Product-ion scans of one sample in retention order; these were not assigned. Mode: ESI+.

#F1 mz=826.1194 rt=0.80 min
[622.0291,100.00]; [188.0701,32.23]; [623.0316,14.17]; [205.0968,7.45]; [189.0734,3.63]; [624.0387,2.31]; [540.0038,2.04]; [146.0607,1.57]

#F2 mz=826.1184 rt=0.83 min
[622.0295,100.00]; [188.0701,31.49]; [623.0327,13.33]; [205.0966,8.13]; [189.0734,3.03]; [146.0600,3.00]; [540.0072,2.01]; [624.0351,1.74]; [206.0993,1.14]

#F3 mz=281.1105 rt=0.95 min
[120.0821,100.00]; [136.0612,53.71]; [162.0431,31.47]; [218.0785,17.38]; [121.0821,15.37]; [119.0358,14.97]; [146.0613,11.74]; [122.0877,11.61]; [103.0570,11.34]; [166.0872,10.47]; [141.1007,10.06]; [199.1269,9.39]; [131.0724,9.26]; [160.0788,8.65]; [85.0516,8.26]; [138.0477,8.26]; [111.1145,8.12]; [121.1062,7.99]; [199.0414,7.39]; [82.0729,7.18]; [192.0623,7.12]; [84.0846,6.78]; [151.0475,6.65]; [173.0496,6.65]; [134.1548,6.51]; [203.1214,6.51]; [130.0609,6.31]; [161.0784,6.24]; [193.1699,6.11]; [153.0071,5.70]; [140.0556,5.57]; [164.9829,5.57]; [238.1969,5.57]; [256.1391,5.57]; [133.0823,5.44]; [239.1129,5.44]

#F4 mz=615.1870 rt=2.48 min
[337.1039,100.00]; [301.0712,19.59]; [338.1091,16.36]; [279.0878,8.87]; [170.1438,6.46]; [303.1273,6.03]; [301.1683,5.94]; [126.0523,5.85]; [302.0916,5.81]; [339.1546,5.51]; [499.3784,5.42]; [271.0829,5.17]; [357.2150,5.17]; [417.1320,4.82]; [120.0789,4.78]; [336.2187,4.78]; [173.0388,4.48]; [173.1694,4.43]; [174.0179,4.43]; [208.1010,4.43]; [347.0465,4.39]; [237.1091,4.31]; [323.0510,4.31]; [354.9929,4.31]; [483.1341,4.22]; [568.1842,4.17]; [155.0759,4.13]; [269.1655,4.13]; [365.0596,4.13]; [202.1018,4.09]; [136.0775,4.05]; [158.0829,4.05]; [214.0833,4.05]; [244.0031,4.05]; [335.2084,3.92]; [421.2332,3.92]

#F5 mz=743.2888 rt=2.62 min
[415.1501,100.00]; [528.2273,55.76]; [286.1014,50.59]; [513.1159,38.13]; [397.1347,34.99]; [510.2188,30.74]; [645.3103,29.98]; [356.1064,26.59]; [500.2353,23.65]; [387.1539,23.44]; [416.1457,22.63]; [258.1115,17.32]; [646.3130,16.60]; [482.2243,15.25]; [485.1309,13.77]; [626.1973,11.60]; [398.1359,11.40]; [240.0974,10.63]; [268.0965,10.23]; [249.1630,10.13]; [529.2260,9.22]; [511.2574,9.11]; [647.3223,8.81]; [215.1403,8.66]; [598.2120,8.40]; [287.1027,8.10]; [343.2035,7.75]; [259.0958,7.54]; [136.0781,7.29]; [269.0925,7.14]; [245.0860,6.79]; [514.1268,6.73]; [609.2857,6.43]; [706.0881,6.38]; [215.1802,6.13]; [533.2281,6.13]

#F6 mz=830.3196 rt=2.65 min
[597.2491,100.00]; [600.1545,97.36]; [484.1669,93.99]; [328.1157,71.97]; [441.1993,60.79]; [199.0710,43.77]; [226.0818,37.82]; [615.2575,36.06]; [373.1334,35.86]; [598.2563,31.52]; [830.3188,29.61]; [714.3190,27.88]; [713.2401,27.81]; [397.1269,26.12]; [466.1604,25.56]; [268.0922,23.54]; [558.2796,22.13]; [413.1975,20.65]; [685.2445,20.24]; [732.3566,19.47]; [601.1586,19.40]; [355.1256,19.26]; [485.1681,19.12]; [582.1498,18.35]; [502.1728,18.14]; [456.1855,17.37]; [572.1570,17.15]; [310.0966,17.09]; [231.1712,17.02]; [559.2800,16.66]; [415.1405,15.82]; [374.1376,15.69]; [426.0864,14.28]; [510.2178,12.89]; [733.3387,12.89]; [345.1418,12.67]

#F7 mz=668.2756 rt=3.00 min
[173.1265,100.00]; [244.1668,72.41]; [622.0281,49.10]; [130.0839,18.29]; [466.1545,17.86]; [397.1357,17.24]; [343.2379,14.71]; [226.1545,14.18]; [510.2172,13.90]; [147.1117,13.33]; [86.0986,12.90]; [579.2366,12.72]; [582.1441,12.52]; [174.1339,11.62]; [344.2408,10.10]; [623.0266,9.81]; [129.0989,9.43]; [438.1576,9.14]; [520.2341,9.14]; [259.1033,8.81]; [110.0698,8.72]; [159.0902,8.53]; [213.1236,8.29]; [355.1252,8.14]; [589.1790,8.14]; [666.2640,8.00]; [461.7375,7.95]; [619.2953,7.67]; [185.1370,7.38]; [649.2189,7.38]; [417.0355,7.29]; [209.1272,6.85]; [567.2656,6.85]; [215.1427,6.48]; [570.2913,6.48]; [440.1637,6.24]

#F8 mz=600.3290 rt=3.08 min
[159.1126,100.00]; [187.1083,53.03]; [284.1227,49.95]; [185.1651,49.41]; [369.2126,31.32]; [227.1033,27.81]; [300.1909,22.08]; [446.2634,21.97]; [213.1577,21.28]; [300.1536,16.36]; [229.1171,15.54]; [395.1566,14.62]; [397.2050,14.59]; [526.2514,14.39]; [209.0923,14.12]; [160.1154,13.43]; [276.1561,12.08]; [147.1142,11.93]; [370.2171,11.89]; [498.2555,11.85]; [338.1376,11.66]; [243.1319,11.58]; [258.1501,10.58]; [480.2493,9.58]; [481.2433,9.27]; [285.1313,8.70]; [187.0692,8.65]; [240.1347,8.15]; [597.3353,8.12]; [557.2943,7.77]; [171.1114,7.58]; [201.1241,7.58]; [86.0933,7.43]; [181.1004,7.16]; [413.1656,7.00]; [512.2491,6.93]

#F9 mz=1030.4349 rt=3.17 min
[1030.4353,100.00]; [702.2974,57.81]; [684.2766,45.39]; [815.3811,38.75]; [913.3544,31.84]; [800.2820,28.30]; [484.1655,26.95]; [597.2514,26.95]; [932.4550,25.12]; [914.3526,24.99]; [346.1254,22.16]; [555.2391,22.02]; [816.3818,20.47]; [671.2279,19.06]; [797.3619,18.91]; [933.4684,18.70]; [779.3633,18.35]; [600.1680,18.14]; [895.3635,18.07]; [666.2772,17.99]; [502.1772,17.92]; [201.1212,17.79]; [573.2463,17.64]; [653.2178,15.38]; [801.2675,15.32]; [782.2686,14.39]; [703.2910,12.99]; [615.2673,12.77]; [553.1885,12.35]; [528.2551,12.28]; [914.4609,12.07]; [430.2125,11.85]; [579.2287,11.65]; [802.2718,11.01]; [569.2686,10.80]; [426.2023,10.52]

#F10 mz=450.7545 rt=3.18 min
[159.1145,100.00]; [183.1489,52.64]; [258.1409,38.82]; [340.1838,24.74]; [120.0811,18.25]; [86.1002,18.02]; [276.1501,17.02]; [185.0879,16.25]; [129.1033,16.00]; [213.0914,15.30]; [183.1061,14.47]; [326.1725,14.00]; [164.0687,13.59]; [116.0724,13.35]; [147.1117,13.35]; [386.2405,12.63]; [130.1047,11.46]; [215.1372,11.28]; [160.1173,10.75]; [114.0922,10.63]; [196.0607,10.16]; [231.1048,9.75]; [237.0891,9.45]; [229.1229,9.22]; [349.1699,9.04]; [220.1084,8.98]; [242.0789,8.98]; [243.1524,8.80]; [130.0851,8.51]; [360.1731,8.51]; [244.1151,8.27]; [132.0829,7.97]; [199.0580,7.50]; [360.1248,7.26]; [151.9789,7.09]; [203.1027,7.09]

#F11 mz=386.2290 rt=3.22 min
[112.1133,100.00]; [225.1945,19.90]; [273.1450,15.20]; [113.1152,8.17]; [160.0596,5.83]; [197.1955,4.63]; [136.0764,4.53]; [274.1467,3.65]; [299.1328,3.26]; [195.1101,2.94]; [384.1566,2.87]; [275.0833,2.84]; [253.1881,2.78]; [146.0597,2.55]; [158.1166,2.37]; [257.0334,2.35]; [199.1084,2.29]; [154.1594,2.27]; [157.1033,2.24]; [240.1441,2.19]; [297.1334,2.19]; [120.0803,2.18]; [255.1331,2.11]; [226.1970,2.08]; [165.0990,2.05]; [216.0764,2.03]; [209.1233,1.98]; [211.0827,1.95]; [225.1686,1.95]; [277.1153,1.90]; [185.0276,1.88]; [204.0814,1.87]; [132.0882,1.83]; [183.1066,1.83]; [234.0637,1.80]; [288.1485,1.80]

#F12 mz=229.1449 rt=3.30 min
[214.1202,100.00]; [197.1173,65.09]; [213.1140,54.83]; [196.1123,20.97]; [215.1228,18.37]; [184.1111,17.16]; [212.1070,14.76]; [198.1189,7.61]; [185.1178,6.97]; [169.0874,6.84]; [229.1435,5.65]; [156.0908,4.99]; [183.1041,4.77]; [182.0929,3.10]; [170.0962,2.67]; [195.0993,2.44]; [194.0933,2.40]; [199.1266,2.21]; [171.1006,1.98]; [120.0777,1.83]; [154.0730,1.74]; [197.0063,1.66]; [200.0996,1.65]; [181.0882,1.60]; [92.0613,1.49]; [102.9486,1.48]; [180.0790,1.43]; [226.1186,1.35]; [149.0145,1.24]; [162.0972,1.22]; [161.1067,1.17]; [213.1662,1.15]; [213.0793,1.14]; [169.0115,1.10]; [144.0805,1.07]; [210.1862,1.07]

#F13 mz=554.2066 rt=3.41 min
[183.1021,100.00]; [182.0957,13.78]; [184.1068,13.10]; [244.1680,3.71]; [147.1115,2.09]; [129.1029,1.87]; [167.0764,1.86]; [181.0813,1.56]; [130.0845,1.51]; [517.3604,1.39]; [221.1023,1.33]; [101.0721,1.28]; [171.1132,1.20]; [298.1737,1.18]; [313.1912,1.13]; [110.0717,1.05]; [199.1505,1.03]; [185.1051,1.02]; [552.2967,1.02]; [200.1082,1.01]

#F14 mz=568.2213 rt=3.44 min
[197.1185,100.00]; [183.1012,25.54]; [196.1107,18.01]; [198.1211,17.50]; [257.1316,6.11]; [182.0958,5.18]; [185.1670,5.16]; [205.1236,4.88]; [130.0856,4.76]; [159.0859,4.66]; [129.1014,4.46]; [128.0714,4.38]; [255.1663,4.38]; [183.1472,4.08]; [143.1215,3.93]; [211.1810,3.93]; [473.2333,3.88]; [136.0736,3.53]; [301.1318,3.48]; [219.1345,3.38]; [308.0903,3.38]; [464.1302,3.31]; [418.1850,3.26]; [178.0884,3.23]; [379.2191,3.23]; [501.2841,3.18]; [247.1058,3.13]; [132.1055,3.08]; [500.7122,3.00]; [356.1826,2.98]; [197.2041,2.95]; [193.0917,2.93]; [185.0930,2.90]; [285.1464,2.88]; [246.1282,2.85]; [381.1400,2.85]

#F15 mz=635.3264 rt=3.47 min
[120.0808,100.00]; [249.1211,39.62]; [262.1210,34.35]; [219.1349,29.08]; [277.1147,25.00]; [110.0740,15.12]; [217.0988,15.00]; [472.2740,14.88]; [406.1556,13.82]; [254.1468,12.84]; [241.0762,11.38]; [275.1711,11.30]; [191.1143,10.94]; [391.2080,10.82]; [175.0870,10.49]; [129.1008,9.80]; [121.0829,9.67]; [136.0770,9.55]; [380.1904,9.39]; [185.1616,8.66]; [245.1301,8.25]; [204.1382,8.13]; [609.3287,7.72]; [259.0933,7.64]; [231.0968,7.52]; [355.1974,7.24]; [368.1908,7.07]; [494.3834,7.03]; [228.1329,6.75]; [290.1515,6.63]; [404.2053,6.63]; [405.6881,6.63]; [481.2417,6.63]; [473.2810,6.30]; [157.0948,6.22]; [174.1312,6.22]

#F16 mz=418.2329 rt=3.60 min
[294.1560,100.00]; [193.0966,83.98]; [249.1598,41.09]; [293.1487,24.85]; [205.0977,20.28]; [418.2338,16.82]; [295.1597,16.22]; [247.1436,15.37]; [194.0999,13.17]; [166.0863,10.63]; [250.1632,10.46]; [175.0848,8.39]; [180.0988,8.09]; [319.1675,7.57]; [207.1141,7.42]; [194.0775,6.34]; [132.0798,6.29]; [162.0954,5.80]; [120.0806,5.70]; [301.1514,5.33]; [179.0939,4.96]; [147.0913,4.86]; [208.1132,4.24]; [275.1373,4.14]; [251.1033,4.12]; [134.0957,3.58]; [159.0933,3.55]; [233.0938,3.45]; [161.0889,3.31]; [197.1187,3.31]; [269.0945,3.31]; [292.1396,3.16]; [171.1006,2.96]; [150.0898,2.94]; [126.0914,2.89]; [403.2155,2.87]

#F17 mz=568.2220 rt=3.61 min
[197.1186,100.00]; [196.1118,16.17]; [198.1193,14.15]; [183.1035,3.59]; [199.1244,3.37]; [120.0817,2.79]; [129.1039,2.73]; [182.0940,2.52]; [84.0813,2.44]; [155.0827,2.38]; [219.0807,2.33]; [526.3018,2.13]; [211.1349,2.00]; [175.0967,1.88]; [130.0853,1.73]; [245.1676,1.64]; [397.1970,1.64]; [399.1110,1.62]; [298.1419,1.60]; [310.0660,1.60]; [227.1048,1.59]; [187.0621,1.58]; [543.1737,1.57]; [399.2115,1.52]; [328.1509,1.45]; [126.0533,1.42]; [144.0827,1.41]; [173.1232,1.41]; [232.1159,1.41]; [213.1580,1.39]; [550.2474,1.39]; [462.1320,1.36]; [171.0736,1.35]; [331.1603,1.32]; [84.1025,1.31]; [409.7430,1.28]

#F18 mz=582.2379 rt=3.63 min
[211.1338,100.00]; [212.1361,23.80]; [183.1008,12.45]; [210.1290,8.72]; [197.1165,6.27]; [196.1108,2.17]; [201.1233,2.10]; [314.1580,1.90]; [110.0700,1.85]; [170.0623,1.83]; [251.1745,1.81]; [177.0762,1.61]; [207.1249,1.59]; [258.1391,1.59]; [363.0974,1.57]; [129.1026,1.56]; [303.1406,1.52]; [184.1007,1.49]; [311.1375,1.48]; [136.0748,1.47]; [558.0198,1.47]; [260.1919,1.43]; [187.0844,1.39]; [358.1489,1.34]; [309.1163,1.29]; [213.1065,1.24]; [250.1209,1.23]; [266.1177,1.22]; [219.0860,1.17]; [244.1388,1.17]; [93.0569,1.16]; [120.0816,1.14]; [527.8477,1.14]; [488.2376,1.12]; [216.1356,1.11]; [209.1307,1.10]

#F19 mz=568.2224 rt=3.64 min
[197.1181,100.00]; [198.1198,11.05]; [196.1108,10.58]; [183.1025,6.38]; [130.0872,4.51]; [159.1149,4.38]; [299.1708,4.26]; [136.0748,3.91]; [130.0524,2.82]; [261.1126,2.35]; [255.1269,2.27]; [195.1025,2.24]; [402.1559,2.19]; [252.1125,2.10]; [488.2947,2.08]; [240.1373,2.02]; [134.1005,1.85]; [226.1236,1.78]; [120.0842,1.74]; [356.1936,1.72]; [245.0910,1.70]; [203.1199,1.65]; [278.1148,1.65]; [116.0686,1.61]; [129.0984,1.58]; [185.1275,1.56]; [217.1127,1.56]; [182.0942,1.50]; [410.1827,1.49]; [373.2303,1.48]; [165.0630,1.46]; [203.1023,1.43]; [277.1628,1.43]; [177.0916,1.41]; [565.3713,1.39]; [229.1118,1.38]

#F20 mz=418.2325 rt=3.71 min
[294.1571,100.00]; [295.1634,95.36]; [249.1593,92.38]; [193.0971,80.32]; [194.1039,54.15]; [277.1543,31.79]; [168.1025,29.66]; [293.1482,28.49]; [374.2417,13.89]; [250.1658,12.79]; [150.0884,12.65]; [418.2340,9.89]; [372.2272,9.77]; [205.0965,9.36]; [207.1111,8.76]; [166.0836,8.64]; [176.0866,8.58]; [108.0794,8.55]; [303.1707,8.55]; [120.0814,6.46]; [247.1401,6.41]; [180.1026,6.18]; [231.1569,5.68]; [229.1331,5.58]; [133.1064,5.41]; [258.1368,5.34]; [132.0891,5.22]; [321.1817,5.20]; [195.1101,5.10]; [301.1518,4.79]; [235.1429,4.55]; [179.0911,4.38]; [296.1609,4.38]; [134.0985,4.17]; [133.0774,4.10]; [126.0886,3.98]

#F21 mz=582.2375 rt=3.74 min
[211.1332,100.00]; [212.1365,17.99]; [210.1288,10.17]; [183.1024,2.67]; [184.1058,2.26]; [211.0982,2.12]; [196.1096,1.49]; [197.1155,1.38]; [215.1345,1.10]

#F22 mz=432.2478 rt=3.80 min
[308.1731,100.00]; [193.0973,44.56]; [263.1732,41.58]; [432.2470,30.42]; [309.1759,20.46]; [307.1654,16.27]; [261.1581,9.16]; [194.0926,7.59]; [319.1669,6.48]; [264.1763,6.23]; [301.1543,6.16]; [205.0951,5.95]; [262.1621,5.91]; [120.0812,5.72]; [259.1748,5.55]; [183.1045,5.23]; [290.1544,5.18]; [146.0970,4.97]; [289.1721,4.48]; [233.0917,4.38]; [180.1001,4.02]; [386.2393,3.95]; [136.0758,3.82]; [112.1139,3.63]; [213.1626,3.51]; [184.0956,3.42]; [202.1068,3.29]; [197.1133,3.25]; [225.1010,3.23]; [175.0826,3.04]; [333.0740,3.00]; [110.0711,2.93]; [356.1743,2.91]; [191.1286,2.87]; [258.1502,2.80]; [129.0706,2.78]

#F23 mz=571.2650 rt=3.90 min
[571.2657,100.00]; [265.1079,29.20]; [264.1242,20.90]; [183.1022,17.20]; [283.1399,15.31]; [282.1331,11.29]; [281.1259,6.60]; [356.1595,4.95]; [315.1318,4.79]; [105.0323,4.37]; [284.1573,4.37]; [209.0966,4.29]; [266.1125,4.13]; [237.1163,3.98]; [263.1281,3.94]; [297.0969,3.84]; [199.1511,3.49]; [137.0481,3.40]; [196.1126,3.38]; [143.1190,3.16]; [303.1807,3.16]; [109.1021,3.11]; [263.0645,3.11]; [219.1149,3.03]; [374.1685,3.01]; [357.1624,2.99]; [380.0680,2.99]; [440.9289,2.99]; [262.1223,2.95]; [287.1745,2.95]; [481.2484,2.89]; [129.1031,2.85]; [397.1341,2.85]; [229.1666,2.80]; [110.0756,2.64]; [84.0881,2.60]

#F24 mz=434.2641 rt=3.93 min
[263.1751,100.00]; [309.1793,85.99]; [194.1032,78.61]; [434.2622,66.06]; [308.1732,44.65]; [193.0962,40.33]; [168.1016,38.77]; [291.1681,28.56]; [205.0960,16.80]; [180.1019,13.44]; [108.0817,12.83]; [264.1772,12.71]; [307.1601,11.38]; [432.2511,9.89]; [388.2562,8.81]; [321.1839,8.31]; [265.1868,7.84]; [181.1029,7.75]; [178.0868,7.73]; [310.1858,7.17]; [293.1860,6.49]; [147.0920,5.83]; [273.1610,4.85]; [245.1629,4.75]; [134.0968,4.58]; [179.0917,4.58]; [176.0919,4.46]; [126.0910,4.21]; [183.1049,4.19]; [133.0821,4.17]; [417.2145,4.10]; [169.1031,4.08]; [275.1768,4.04]; [195.1014,3.98]; [145.1021,3.86]; [166.0856,3.75]

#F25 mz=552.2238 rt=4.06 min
[197.1177,100.00]; [263.0587,29.49]; [183.1021,29.47]; [198.1211,13.01]; [196.1109,8.98]; [264.0612,4.80]; [184.1050,3.96]; [182.0956,3.85]; [262.0533,2.63]; [265.0561,2.06]; [181.0863,1.53]; [199.1243,1.10]

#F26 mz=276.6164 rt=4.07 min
[183.1026,100.00]; [197.1172,28.86]; [198.1220,20.10]; [119.0738,15.75]; [182.0930,12.95]; [164.9878,10.55]; [184.1077,8.04]; [96.0807,7.65]; [266.1206,7.31]; [120.0825,7.15]; [131.0875,6.87]; [150.0746,6.76]; [135.0565,6.48]; [233.1480,6.42]; [121.1025,6.37]; [232.1618,6.31]; [155.0664,6.20]; [167.0844,5.98]; [180.0828,5.98]; [155.0828,5.92]; [163.0580,5.64]; [91.0613,5.47]; [208.0493,5.47]; [149.0948,5.25]; [172.0752,5.19]; [204.0434,5.14]; [185.1371,5.03]; [221.0460,5.03]; [229.0765,4.97]; [184.1298,4.86]; [217.8743,4.86]; [96.0481,4.69]; [158.9956,4.69]; [196.0911,4.69]; [187.1376,4.58]; [173.1315,4.52]

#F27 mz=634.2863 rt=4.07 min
[183.1019,100.00]; [225.1111,87.35]; [207.1026,49.39]; [345.1536,25.66]; [136.0742,22.29]; [224.1046,19.25]; [182.1000,17.57]; [376.2015,13.67]; [249.1169,11.93]; [325.1429,11.80]; [211.1272,11.66]; [328.1933,11.66]; [327.1389,11.47]; [226.1185,11.21]; [263.0650,10.82]; [229.1524,10.76]; [507.2859,10.24]; [227.1427,10.11]; [235.1425,9.85]; [129.1005,9.66]; [369.1525,9.66]; [632.2698,9.66]; [149.0229,9.20]; [127.0381,9.08]; [552.1584,9.01]; [423.5024,8.94]; [447.2568,8.94]; [578.8281,8.94]; [510.2529,8.88]; [604.2931,8.49]; [209.0880,8.36]; [167.0819,8.23]; [450.1491,8.23]; [338.6702,8.17]; [582.2421,8.04]; [215.1452,7.97]

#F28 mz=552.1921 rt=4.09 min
[263.0588,100.00]; [264.0623,16.47]; [197.1179,11.38]; [262.0526,10.64]; [265.0561,3.98]; [198.1247,3.52]; [183.1021,2.57]; [181.0898,2.25]; [245.0497,1.89]; [196.1107,1.45]

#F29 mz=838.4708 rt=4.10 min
[215.1396,100.00]; [314.2068,58.84]; [477.2685,39.55]; [187.1438,26.07]; [362.2045,20.00]; [263.1363,18.90]; [394.1714,14.77]; [624.3427,14.10]; [493.2447,11.89]; [625.3363,9.51]; [363.2105,9.36]; [183.1040,9.27]; [596.3505,9.02]; [478.2711,8.47]; [597.3475,8.47]; [235.1401,8.07]; [606.3331,8.07]; [120.0858,7.70]; [228.1363,7.31]; [433.2518,7.21]; [838.4744,6.94]; [399.1770,6.91]; [450.2819,6.88]; [283.1459,6.57]; [416.7003,6.45]; [213.0852,6.24]; [449.2704,6.05]; [211.1328,5.96]; [136.0726,5.75]; [721.3858,5.75]; [131.0812,5.29]; [231.1162,4.95]; [216.1355,4.86]; [551.3018,4.74]; [395.1312,4.65]; [375.2509,4.62]

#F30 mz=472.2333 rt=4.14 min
[183.1022,100.00]; [184.1054,13.37]; [182.0957,10.24]

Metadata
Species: Mus musculus
MS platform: impact
Sample: material: caecum tissue; health: healthy; method: C18 RP-UHPLC, Bruker Maxis Impact, positive ESI; extract: methanol-water (1:1)
Data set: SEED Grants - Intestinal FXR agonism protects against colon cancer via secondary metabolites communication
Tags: SEED Grants, Mouse, GNPS, Metabolomics
MassIVE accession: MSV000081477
